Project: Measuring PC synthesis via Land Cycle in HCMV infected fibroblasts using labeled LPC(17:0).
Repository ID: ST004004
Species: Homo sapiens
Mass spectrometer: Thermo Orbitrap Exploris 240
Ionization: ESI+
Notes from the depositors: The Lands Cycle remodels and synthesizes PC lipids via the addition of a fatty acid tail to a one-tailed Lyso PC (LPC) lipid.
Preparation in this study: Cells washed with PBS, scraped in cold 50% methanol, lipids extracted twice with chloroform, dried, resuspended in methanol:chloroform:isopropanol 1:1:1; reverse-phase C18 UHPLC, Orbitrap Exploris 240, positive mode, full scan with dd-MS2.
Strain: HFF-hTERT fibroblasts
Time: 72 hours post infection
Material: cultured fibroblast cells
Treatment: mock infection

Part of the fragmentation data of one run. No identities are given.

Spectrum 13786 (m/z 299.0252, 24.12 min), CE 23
50.0420, 1000 / 72.0048, 938 / 72.9556, 860 / 137.1161, 858 / 203.0710, 861 / 225.1274, 991

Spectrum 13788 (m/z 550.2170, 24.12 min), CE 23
72.0605, 917 / 79.0640, 1000 / 104.0044, 811 / 115.9852, 861 / 198.1012, 773 / 225.7618, 854 / 257.8532, 833 / 260.0747, 820 / 460.2321, 864 / 482.7324, 787

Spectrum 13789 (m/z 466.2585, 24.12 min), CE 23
60.9436, 872 / 80.0719, 1000 / 112.1433, 893 / 157.9218, 857 / 163.1903, 876 / 177.9615, 767 / 320.1784, 817 / 334.2700, 775 / 389.7994, 796 / 402.8180, 780

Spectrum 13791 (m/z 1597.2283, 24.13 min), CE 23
370.1024, 832 / 526.1293, 895 / 563.5303, 835 / 817.1299, 780 / 1416.1871, 965 / 1499.5099, 1000

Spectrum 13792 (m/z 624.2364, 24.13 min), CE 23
89.1149, 888 / 137.0802, 917 / 142.8189, 885 / 168.8965, 898 / 239.9447, 1000 / 556.7563, 946 / 583.3458, 934

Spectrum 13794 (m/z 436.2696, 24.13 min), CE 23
58.4246, 804 / 78.5380, 928 / 82.1207, 824 / 82.4483, 822 / 85.2982, 893 / 98.3987, 1000 / 105.1024, 821 / 133.4380, 935 / 225.1399, 931 / 290.1808, 847

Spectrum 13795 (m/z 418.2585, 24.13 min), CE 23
51.0423, 941 / 90.9283, 906 / 124.0523, 986 / 179.8795, 1000 / 243.2547, 987

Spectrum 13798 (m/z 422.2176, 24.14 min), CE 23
112.8537, 952 / 202.8570, 835 / 233.8985, 921 / 236.1976, 1000 / 248.2905, 987 / 282.0658, 939 / 300.0726, 938

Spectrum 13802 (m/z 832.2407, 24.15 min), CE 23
149.0446, 98 / 221.0839, 170 / 281.0519, 141 / 299.0625, 225 / 355.0697, 1000 / 377.3611, 93 / 415.0362, 166 / 416.3567, 96 / 429.0898, 208 / 503.1047, 100

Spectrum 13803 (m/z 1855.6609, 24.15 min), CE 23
153.8023, 831 / 162.9206, 842 / 214.0529, 872 / 362.1078, 1000 / 409.7351, 879 / 452.6225, 923 / 535.6163, 934 / 573.5388, 964 / 1585.1495, 963 / 1727.1649, 877

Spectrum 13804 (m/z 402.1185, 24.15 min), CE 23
50.0432, 813 / 81.9781, 783 / 84.8673, 907 / 105.1177, 1000 / 226.2774, 888 / 306.8409, 843 / 328.7945, 838 / 348.3134, 837 / 367.4289, 917

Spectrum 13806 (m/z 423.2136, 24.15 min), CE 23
71.0947, 97 / 171.0647, 98 / 296.2790, 105 / 398.0805, 89 / 423.2146, 1000
